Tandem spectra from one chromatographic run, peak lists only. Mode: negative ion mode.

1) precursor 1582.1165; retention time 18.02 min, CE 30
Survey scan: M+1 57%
78.959 <12>
91.055 <9>
91.806 <68>
131.928 <9>
196.038 <10>
229.196 <12>
269.761 <9>
281.246 <9>
283.243 <55>
321.685 <10>
327.233 <100>
420.288 <14>
436.282 <15>
438.299 <17>
604.363 <10>
747.504 <14>
748.529 <69>
1566.826 <13>

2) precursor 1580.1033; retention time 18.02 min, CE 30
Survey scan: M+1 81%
58.959 <10>
59.013 <11>
72.101 <11>
90.601 <10>
91.809 <83>
140.011 <20>
170.092 <13>
174.978 <10>
190.739 <13>
198.722 <11>
212.145 <12>
241.898 <13>
243.757 <12>
283.246 <15>
327.233 <100>
436.279 <44>
464.926 <13>
746.510 <72>

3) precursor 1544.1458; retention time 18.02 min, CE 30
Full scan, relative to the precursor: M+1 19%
54.290 <3>
57.481 <3>
61.960 <4>
91.805 <4>
91.809 <8>
111.970 <4>
155.175 <4>
193.118 <5>
241.217 <35>
288.293 <100>
289.296 <24>
477.292 <5>
709.553 <9>
710.560 <8>
750.342 <5>
1033.433 <5>
1494.434 <5>

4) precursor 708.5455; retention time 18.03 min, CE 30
78.959 <2>
119.954 <2>
140.012 <9>
172.888 <2>
196.038 <3>
241.217 <78>
287.286 <72>
288.293 <100>
438.265 <2>
469.505 <2>
708.546 <7>

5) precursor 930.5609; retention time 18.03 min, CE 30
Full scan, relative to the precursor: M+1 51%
72.876 <10>
78.959 <44>
81.898 <10>
96.960 <48>
96.969 <100>
161.917 <12>
224.901 <12>
438.867 <12>
476.175 <12>

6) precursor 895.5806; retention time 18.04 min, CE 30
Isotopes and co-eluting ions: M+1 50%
61.988 <100>
118.898 <1>
133.971 <1>
180.218 <1>
221.958 <1>
283.265 <2>
327.232 <1>
674.344 <1>

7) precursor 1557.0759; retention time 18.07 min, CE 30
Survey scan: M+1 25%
51.903 <15>
66.754 <16>
91.809 <69>
121.707 <16>
236.542 <18>
255.234 <23>
281.249 <40>
284.118 <21>
303.233 <33>
329.249 <100>
456.028 <21>
545.697 <21>
719.712 <26>
765.520 <28>

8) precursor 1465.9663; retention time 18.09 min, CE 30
60.982 <70>
83.917 <61>
250.196 <78>
348.148 <88>
421.693 <100>

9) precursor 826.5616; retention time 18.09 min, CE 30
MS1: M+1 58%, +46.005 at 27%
56.021 <8>
86.054 <9>
134.960 <9>
177.887 <9>
255.233 <59>
283.265 <10>
303.232 <100>
304.235 <13>
415.829 <11>
470.133 <11>
472.693 <10>
514.485 <10>
766.531 <39>

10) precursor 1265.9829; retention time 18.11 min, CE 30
53.424 <20>
64.216 <21>
66.690 <20>
75.477 <22>
91.804 <32>
91.809 <100>
141.407 <24>
242.675 <28>
325.443 <25>
634.359 <29>
770.729 <30>
1143.949 <33>

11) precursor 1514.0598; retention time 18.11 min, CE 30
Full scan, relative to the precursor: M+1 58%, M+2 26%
63.854 <14>
70.472 <17>
86.418 <19>
140.067 <15>
203.610 <22>
278.758 <17>
281.248 <39>
303.233 <100>
329.249 <67>
368.944 <19>
436.274 <25>
722.519 <22>
946.666 <20>

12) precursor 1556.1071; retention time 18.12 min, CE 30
59.013 <5>
78.959 <15>
91.805 <10>
91.811 <7>
140.012 <7>
196.038 <7>
259.243 <8>
281.850 <4>
303.233 <100>
304.238 <20>
312.749 <4>
329.249 <19>
436.281 <18>
630.276 <4>
722.506 <35>
723.509 <16>
1046.163 <6>
1542.114 <5>

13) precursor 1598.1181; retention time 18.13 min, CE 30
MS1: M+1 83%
91.808 <42>
142.833 <10>
255.234 <100>
255.283 <10>
267.275 <10>
329.248 <87>
371.513 <13>
764.525 <40>
992.533 <12>

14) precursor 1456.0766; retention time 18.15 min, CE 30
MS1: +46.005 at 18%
59.013 <5>
139.960 <5>
140.012 <5>
184.168 <4>
218.997 <5>
268.918 <5>
303.233 <100>
326.323 <6>
338.690 <5>
722.520 <32>
881.398 <6>

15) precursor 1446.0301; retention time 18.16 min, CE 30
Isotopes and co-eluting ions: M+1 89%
159.025 <4>
168.193 <4>
259.244 <6>
270.898 <5>
303.233 <100>
380.959 <4>
436.281 <17>
500.576 <4>
520.546 <4>
660.345 <5>
672.899 <5>
722.516 <36>

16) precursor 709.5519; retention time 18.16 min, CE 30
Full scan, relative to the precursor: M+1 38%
78.959 <3>
140.012 <3>
196.038 <3>
241.217 <37>
287.287 <1>
288.293 <100>
438.261 <2>
709.552 <12>

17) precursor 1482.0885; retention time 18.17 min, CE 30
50.918 <4>
66.003 <3>
77.917 <4>
78.959 <6>
196.037 <5>
259.241 <6>
283.997 <5>
295.283 <4>
303.233 <100>
329.248 <22>
378.979 <4>
418.272 <5>
436.283 <9>
452.990 <5>
458.240 <4>
577.301 <5>
722.519 <33>
748.518 <17>

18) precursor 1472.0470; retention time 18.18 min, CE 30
61.998 <11>
77.084 <11>
196.037 <14>
284.734 <13>
303.233 <100>
304.234 <20>
329.248 <23>
396.037 <13>
462.061 <14>
519.794 <14>
531.205 <13>
722.509 <23>
739.115 <14>
748.524 <17>
1107.099 <16>
1306.440 <16>

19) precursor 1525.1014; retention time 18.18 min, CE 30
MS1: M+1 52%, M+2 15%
91.804 <29>
91.810 <77>
108.577 <19>
199.453 <18>
281.248 <100>
301.881 <18>
303.234 <26>
327.137 <18>
329.248 <94>
363.692 <19>
389.454 <18>
426.319 <21>
522.096 <21>
621.616 <23>
790.538 <33>
791.528 <25>
1002.057 <26>
1404.407 <25>

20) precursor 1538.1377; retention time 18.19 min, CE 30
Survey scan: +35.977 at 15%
91.806 <9>
129.257 <2>
168.043 <2>
175.957 <2>
208.295 <2>
224.068 <2>
235.073 <2>
255.233 <100>
281.248 <60>
494.441 <2>
565.708 <2>
718.537 <17>
744.557 <20>
804.567 <2>
941.478 <2>
1188.645 <2>
1232.625 <2>
1502.353 <2>

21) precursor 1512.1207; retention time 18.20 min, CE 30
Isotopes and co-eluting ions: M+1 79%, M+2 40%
63.806 <1>
74.064 <1>
80.967 <1>
91.809 <4>
97.710 <1>
127.505 <1>
128.582 <1>
196.374 <1>
255.233 <100>
256.236 <3>
277.828 <1>
280.812 <1>
303.233 <3>
308.868 <1>
581.453 <2>
718.539 <23>
907.188 <2>
1190.200 <2>

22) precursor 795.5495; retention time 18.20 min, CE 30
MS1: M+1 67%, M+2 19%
61.885 <2>
61.988 <100>
78.959 <2>
80.007 <3>
94.129 <2>
255.233 <36>
256.237 <13>
281.249 <60>
282.252 <36>
373.727 <3>
535.147 <2>
745.555 <14>

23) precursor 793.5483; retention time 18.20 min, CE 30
53.006 <6>
140.012 <14>
154.953 <7>
232.216 <9>
255.234 <15>
281.249 <100>
282.251 <47>
283.256 <35>
329.247 <11>
330.253 <35>
331.256 <31>
507.347 <9>
793.552 <14>

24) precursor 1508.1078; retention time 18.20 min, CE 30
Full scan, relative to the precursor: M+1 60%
66.083 <7>
66.418 <6>
71.935 <6>
78.959 <10>
91.023 <7>
91.807 <29>
141.804 <7>
149.698 <7>
217.900 <7>
249.755 <7>
301.532 <8>
303.233 <86>
329.249 <100>
397.557 <9>
527.005 <10>
731.833 <8>
748.527 <58>
858.240 <9>

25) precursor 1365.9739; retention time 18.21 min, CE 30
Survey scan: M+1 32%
59.070 <60>
70.995 <63>
73.895 <59>
74.064 <73>
77.971 <70>
164.177 <72>
334.356 <94>
383.924 <90>
638.283 <100>
1049.149 <84>

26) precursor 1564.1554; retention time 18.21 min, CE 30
54.432 <2>
60.790 <2>
72.073 <2>
105.534 <2>
108.789 <2>
121.750 <2>
158.371 <2>
158.639 <2>
168.043 <3>
170.125 <2>
224.069 <4>
255.233 <41>
256.236 <12>
281.249 <100>
282.252 <30>
511.487 <2>
744.554 <23>
745.557 <22>

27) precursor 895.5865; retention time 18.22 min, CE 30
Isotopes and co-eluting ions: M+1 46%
52.043 <7>
61.988 <78>
63.064 <8>
109.853 <8>
152.996 <12>
157.007 <9>
170.820 <8>
219.039 <8>
283.263 <100>
284.267 <47>
396.262 <10>
419.259 <12>
547.672 <10>
751.452 <12>

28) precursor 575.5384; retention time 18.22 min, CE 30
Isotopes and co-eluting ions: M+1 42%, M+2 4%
125.119 <2>
154.904 <2>
218.744 <2>
223.207 <12>
238.833 <3>
240.233 <12>
241.217 <9>
244.266 <17>
266.249 <67>
270.282 <13>
282.243 <10>
309.173 <3>
481.510 <5>
497.508 <4>
499.522 <6>
526.038 <3>
529.459 <4>
529.533 <100>

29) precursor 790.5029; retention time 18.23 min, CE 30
59.013 <8>
78.959 <8>
140.012 <14>
196.038 <9>
231.212 <4>
279.234 <2>
280.236 <2>
281.249 <100>
283.266 <25>
285.259 <20>
303.233 <9>
327.233 <17>
329.208 <2>
329.249 <94>
460.279 <2>
478.296 <10>
508.278 <1>
722.505 <3>

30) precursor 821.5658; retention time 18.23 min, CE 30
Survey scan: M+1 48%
59.983 <1>
61.988 <100>
88.004 <3>
114.035 <2>
255.234 <3>
281.249 <4>
445.508 <2>
490.586 <2>
634.365 <2>

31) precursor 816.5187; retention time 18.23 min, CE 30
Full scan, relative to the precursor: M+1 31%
78.959 <18>
140.011 <7>
196.038 <7>
213.898 <4>
279.233 <40>
280.237 <29>
285.258 <10>
303.233 <39>
307.266 <40>
326.129 <6>
329.248 <100>
384.881 <6>
469.826 <5>
527.385 <5>
538.464 <5>
748.530 <42>
756.551 <8>

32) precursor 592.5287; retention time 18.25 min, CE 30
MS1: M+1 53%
61.988 <100>

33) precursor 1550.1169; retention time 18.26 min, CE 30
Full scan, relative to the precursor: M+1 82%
121.436 <26>
255.232 <26>
261.926 <24>
281.249 <100>
283.265 <43>
296.546 <25>
303.232 <24>
317.462 <24>
329.248 <94>
400.402 <26>
507.785 <25>
566.728 <26>
598.279 <25>
790.535 <49>
876.337 <25>
951.873 <24>
1450.822 <25>
1454.123 <27>

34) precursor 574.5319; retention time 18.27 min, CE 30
173.082 <9>
223.207 <19>
240.234 <15>
241.217 <8>
243.260 <13>
266.250 <96>
268.009 <7>
528.528 <100>

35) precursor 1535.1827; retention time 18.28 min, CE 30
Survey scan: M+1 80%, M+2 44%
61.340 <2>
77.905 <3>
78.959 <43>
79.512 <3>
91.806 <12>
168.043 <55>
180.064 <3>
255.233 <13>
281.248 <18>
329.245 <11>
552.019 <3>
715.576 <100>
716.581 <4>
847.960 <3>
1080.413 <4>
1138.989 <4>

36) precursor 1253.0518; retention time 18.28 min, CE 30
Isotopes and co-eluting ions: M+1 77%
59.013 <3>
65.050 <3>
78.959 <6>
119.996 <3>
140.011 <4>
147.063 <3>
196.038 <4>
259.244 <6>
303.233 <100>
304.235 <5>
350.339 <4>
418.271 <4>
436.279 <22>
447.654 <4>
722.514 <28>
1025.514 <3>
1150.170 <4>

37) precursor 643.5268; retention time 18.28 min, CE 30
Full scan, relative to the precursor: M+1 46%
68.996 <43>
73.018 <1>
107.074 <1>
112.986 <100>

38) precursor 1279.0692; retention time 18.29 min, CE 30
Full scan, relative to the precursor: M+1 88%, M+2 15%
54.031 <4>
140.012 <7>
196.037 <7>
259.240 <6>
284.126 <6>
297.300 <7>
303.233 <100>
329.249 <87>
368.905 <5>
436.284 <8>
462.296 <19>
748.526 <64>
749.530 <8>
755.810 <7>
1263.219 <6>

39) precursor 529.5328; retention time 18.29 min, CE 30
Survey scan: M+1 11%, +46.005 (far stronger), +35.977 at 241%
70.937 <4>
84.941 <4>
97.903 <4>
194.962 <5>
223.139 <5>
223.206 <31>
240.234 <17>
241.217 <10>
244.267 <32>
266.249 <100>
270.283 <22>
282.244 <10>
339.231 <5>
452.699 <5>
481.512 <18>
497.499 <5>
505.443 <5>
529.533 <85>

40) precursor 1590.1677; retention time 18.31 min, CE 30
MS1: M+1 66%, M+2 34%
66.482 <2>
74.049 <2>
91.808 <5>
168.043 <3>
222.398 <2>
255.232 <31>
256.237 <11>
281.248 <100>
283.263 <3>
303.233 <3>
304.235 <5>
329.600 <2>
657.897 <3>
675.940 <2>
744.550 <13>
770.564 <14>

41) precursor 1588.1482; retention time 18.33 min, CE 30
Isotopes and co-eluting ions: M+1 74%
78.959 <6>
91.807 <10>
168.043 <16>
179.731 <3>
255.233 <100>
283.264 <26>
302.637 <3>
303.233 <44>
397.536 <3>
442.193 <3>
442.879 <3>
716.571 <6>
718.538 <17>
794.572 <19>
1181.410 <3>
1185.700 <3>
1259.148 <4>
1471.403 <4>

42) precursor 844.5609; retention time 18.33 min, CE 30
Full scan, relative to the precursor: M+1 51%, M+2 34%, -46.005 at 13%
59.013 <2>
59.982 <1>
78.959 <3>
112.986 <8>
168.044 <2>
224.069 <4>
259.244 <10>
280.746 <2>
283.264 <74>
303.233 <100>
349.928 <2>
508.340 <3>
572.031 <2>
602.747 <2>
674.325 <2>
794.573 <28>

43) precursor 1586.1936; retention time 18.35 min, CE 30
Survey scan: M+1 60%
51.991 <5>
78.959 <72>
91.808 <40>
101.111 <5>
101.387 <5>
109.189 <5>
150.844 <5>
168.043 <100>
206.396 <5>
246.783 <5>
283.264 <10>
303.233 <26>
304.236 <5>
329.247 <18>
570.964 <6>
715.577 <94>
716.581 <78>
814.589 <6>

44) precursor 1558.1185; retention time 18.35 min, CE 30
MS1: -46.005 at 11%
51.292 <5>
52.552 <6>
52.978 <7>
59.520 <6>
78.959 <6>
91.808 <30>
119.755 <6>
128.108 <7>
140.012 <8>
196.038 <10>
247.229 <7>
254.235 <7>
276.912 <7>
303.233 <100>
329.248 <84>
680.258 <8>
747.432 <9>
748.529 <80>

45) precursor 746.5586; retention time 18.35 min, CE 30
59.013 <10>
78.959 <19>
82.950 <2>
140.012 <17>
173.099 <2>
177.165 <2>
196.038 <18>
229.196 <10>
239.238 <10>
255.234 <2>
256.238 <2>
281.249 <13>
282.252 <14>
283.243 <49>
327.233 <100>
328.237 <2>
418.273 <18>
436.284 <46>

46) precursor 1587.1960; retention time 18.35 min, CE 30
78.959 <92>
91.806 <18>
131.955 <7>
149.667 <8>
168.043 <100>
255.233 <49>
283.264 <30>
303.233 <45>
509.296 <9>
575.174 <8>
609.857 <9>
715.578 <67>
716.578 <81>
717.579 <34>
738.921 <8>
794.570 <10>
832.805 <10>
1535.664 <10>

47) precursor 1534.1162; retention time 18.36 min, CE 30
78.269 <11>
78.959 <22>
91.809 <100>
102.074 <12>
108.382 <15>
149.440 <13>
168.042 <20>
204.050 <14>
303.232 <67>
329.249 <92>
715.572 <60>
716.712 <16>

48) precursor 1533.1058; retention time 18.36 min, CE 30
65.190 <13>
91.805 <31>
91.811 <25>
110.593 <12>
207.076 <13>
222.121 <13>
262.612 <14>
303.233 <100>
304.237 <19>
369.997 <16>
584.611 <17>
601.462 <15>
765.663 <16>
922.547 <16>
1211.588 <16>
1231.189 <19>
1505.335 <17>
1511.711 <18>

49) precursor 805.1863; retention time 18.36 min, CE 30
78.959 <3>
168.043 <4>
224.069 <3>
255.233 <43>
256.236 <7>
281.216 <1>
281.225 <2>
281.249 <100>
282.252 <20>
480.308 <4>
744.556 <13>
745.556 <8>

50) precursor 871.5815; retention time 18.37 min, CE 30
61.988 <100>
66.079 <2>
83.036 <1>
112.986 <14>
283.263 <3>
341.882 <1>
553.515 <2>
829.280 <2>
851.163 <2>

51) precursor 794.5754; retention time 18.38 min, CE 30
78.959 <4>
168.043 <7>
224.069 <5>
255.233 <38>
256.236 <1>
259.243 <3>
281.249 <100>
283.264 <25>
303.233 <34>
480.311 <3>
508.345 <1>
744.555 <21>
794.570 <5>

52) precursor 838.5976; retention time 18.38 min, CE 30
78.959 <23>
96.970 <4>
152.996 <44>
283.219 <1>
283.264 <100>
284.270 <4>
285.259 <5>
329.248 <17>
331.265 <22>
419.257 <17>
437.267 <10>
448.320 <2>
466.330 <5>
467.256 <4>
751.527 <25>
752.530 <1>
778.572 <10>

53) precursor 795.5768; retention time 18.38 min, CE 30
61.988 <7>
78.959 <5>
168.043 <11>
224.070 <5>
255.233 <44>
256.237 <26>
259.243 <3>
281.225 <3>
281.249 <100>
282.252 <63>
283.264 <32>
284.267 <20>
303.233 <41>
304.236 <30>
508.343 <2>
744.562 <2>
745.555 <37>
795.569 <10>

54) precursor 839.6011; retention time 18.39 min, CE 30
78.959 <40>
152.996 <63>
153.999 <4>
283.264 <100>
284.268 <58>
285.258 <9>
329.249 <21>
330.253 <16>
331.263 <20>
332.267 <18>
419.256 <14>
420.260 <10>
437.268 <3>
438.270 <5>
466.328 <4>
467.335 <3>
752.531 <25>
779.574 <14>

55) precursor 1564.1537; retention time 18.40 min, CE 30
65.303 <1>
78.959 <1>
91.804 <2>
91.810 <2>
153.730 <1>
168.043 <5>
224.069 <2>
255.233 <42>
256.237 <9>
281.249 <100>
282.252 <28>
480.310 <4>
744.555 <25>
745.560 <18>
1021.134 <1>
1339.344 <1>
1357.506 <1>
1379.250 <1>

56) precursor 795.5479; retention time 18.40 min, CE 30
59.013 <3>
61.988 <3>
78.959 <3>
168.043 <10>
224.069 <9>
255.233 <45>
256.236 <13>
259.242 <3>
267.958 <2>
281.248 <100>
282.252 <53>
283.264 <44>
284.267 <24>
303.233 <55>
304.236 <33>
428.441 <3>
480.304 <3>
745.558 <31>

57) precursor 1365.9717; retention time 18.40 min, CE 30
64.051 <68>
497.406 <83>
614.294 <100>
1066.426 <94>
1185.821 <83>

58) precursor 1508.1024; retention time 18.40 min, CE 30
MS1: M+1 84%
50.669 <16>
55.893 <14>
59.594 <15>
74.683 <17>
76.849 <17>
91.806 <67>
108.830 <18>
151.429 <23>
303.233 <100>
329.248 <36>
407.195 <19>
456.396 <19>
523.787 <24>
748.521 <39>
830.541 <23>

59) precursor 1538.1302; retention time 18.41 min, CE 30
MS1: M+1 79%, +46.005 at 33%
53.273 <9>
55.586 <8>
63.663 <7>
65.872 <8>
78.959 <10>
91.805 <14>
91.810 <21>
168.043 <23>
188.229 <10>
255.234 <100>
281.248 <70>
716.573 <14>
744.553 <11>
831.690 <13>
1356.469 <12>

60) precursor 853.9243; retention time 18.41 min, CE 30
71.078 <1>
78.959 <2>
168.043 <7>
205.197 <2>
224.069 <3>
259.243 <12>
283.264 <68>
303.233 <100>
458.204 <1>
508.343 <7>
657.605 <1>
710.136 <1>
794.572 <20>

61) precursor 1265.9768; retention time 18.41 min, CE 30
92.110 <63>
105.872 <69>
125.125 <66>
126.921 <78>
203.132 <68>
226.119 <72>
284.812 <75>
468.302 <74>
554.677 <72>
1044.557 <100>

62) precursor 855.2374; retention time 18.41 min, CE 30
59.013 <4>
78.959 <5>
168.043 <6>
205.196 <2>
224.070 <7>
259.243 <9>
260.246 <2>
283.264 <71>
284.267 <14>
303.233 <100>
304.237 <27>
508.340 <5>
618.881 <1>
794.570 <22>
795.575 <15>

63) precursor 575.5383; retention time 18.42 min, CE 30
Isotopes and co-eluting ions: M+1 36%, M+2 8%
53.912 <2>
223.207 <10>
240.233 <13>
241.217 <3>
244.267 <17>
266.249 <56>
270.282 <9>
273.292 <4>
282.244 <5>
481.512 <9>
497.510 <4>
499.521 <11>
529.533 <100>

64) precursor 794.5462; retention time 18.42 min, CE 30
59.013 <2>
78.959 <4>
168.043 <9>
224.070 <7>
255.233 <39>
259.242 <6>
281.249 <100>
282.252 <2>
283.234 <2>
283.264 <53>
283.296 <2>
284.268 <5>
303.233 <66>
480.309 <2>
508.340 <2>
550.992 <1>
744.556 <24>
776.243 <1>

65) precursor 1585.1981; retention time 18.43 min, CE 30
78.959 <50>
91.807 <15>
168.043 <77>
193.300 <5>
246.576 <5>
303.232 <9>
329.249 <19>
441.013 <6>
542.060 <5>
542.657 <7>
568.497 <5>
657.075 <6>
715.575 <100>
764.637 <7>
1279.329 <6>

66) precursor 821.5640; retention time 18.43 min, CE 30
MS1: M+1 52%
55.944 <4>
61.988 <100>
78.959 <7>
119.971 <3>
281.248 <52>
282.252 <23>
409.170 <5>
607.133 <5>

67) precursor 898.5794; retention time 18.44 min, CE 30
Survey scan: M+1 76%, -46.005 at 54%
61.988 <16>
88.004 <9>
88.988 <9>
89.024 <34>
112.986 <87>
191.025 <11>
283.264 <100>
294.219 <9>
295.676 <8>
303.233 <90>
555.070 <10>
637.772 <9>
720.894 <10>
766.534 <20>
786.242 <10>

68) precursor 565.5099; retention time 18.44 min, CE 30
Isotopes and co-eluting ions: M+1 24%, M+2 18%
172.896 <100>
330.860 <98>
352.168 <83>
484.289 <94>

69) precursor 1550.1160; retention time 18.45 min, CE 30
59.013 <5>
65.818 <4>
78.959 <6>
91.808 <25>
96.243 <4>
137.964 <4>
140.012 <8>
196.037 <7>
283.242 <25>
283.267 <100>
327.232 <67>
480.308 <8>
710.649 <5>
790.539 <61>
912.768 <5>
936.489 <4>
1154.473 <5>
1387.797 <5>

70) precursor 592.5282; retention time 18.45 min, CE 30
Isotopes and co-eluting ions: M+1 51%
61.988 <100>
383.148 <1>

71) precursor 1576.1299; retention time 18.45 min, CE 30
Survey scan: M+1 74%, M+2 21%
78.959 <10>
88.194 <12>
91.805 <18>
91.811 <21>
140.011 <11>
147.291 <9>
168.456 <10>
193.732 <11>
222.641 <10>
255.473 <9>
283.267 <100>
327.233 <69>
331.265 <18>
409.025 <8>
726.338 <14>
790.542 <66>
1175.121 <11>
1546.836 <11>

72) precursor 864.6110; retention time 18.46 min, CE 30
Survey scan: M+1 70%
78.959 <32>
97.004 <12>
138.147 <14>
152.996 <31>
183.216 <14>
241.012 <20>
281.249 <24>
283.264 <70>
284.266 <22>
329.248 <100>
355.265 <22>
357.441 <13>
466.326 <18>
492.339 <15>
517.674 <16>
636.889 <17>
804.584 <71>

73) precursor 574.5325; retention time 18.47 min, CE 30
223.207 <18>
266.249 <81>
269.278 <13>
528.527 <100>

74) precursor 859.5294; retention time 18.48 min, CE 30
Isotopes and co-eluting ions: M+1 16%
78.959 <14>
140.012 <26>
153.929 <6>
156.942 <6>
165.973 <6>
283.238 <13>
283.266 <100>
284.269 <78>
285.269 <14>
294.819 <7>
303.232 <9>
304.237 <25>
305.240 <12>
305.975 <6>
327.234 <69>
328.236 <33>
411.731 <8>
791.545 <55>

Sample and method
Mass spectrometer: Thermo Q Exactive Orbitrap
Method: negative mode
Run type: pooled QC
This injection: chromatography: Reversed phase; Imtakt Cadenza CD-C18 (150 x 2.1mm, 3um); genotype: WT; sample source: Heart; treatment: Control Diet
Dataset: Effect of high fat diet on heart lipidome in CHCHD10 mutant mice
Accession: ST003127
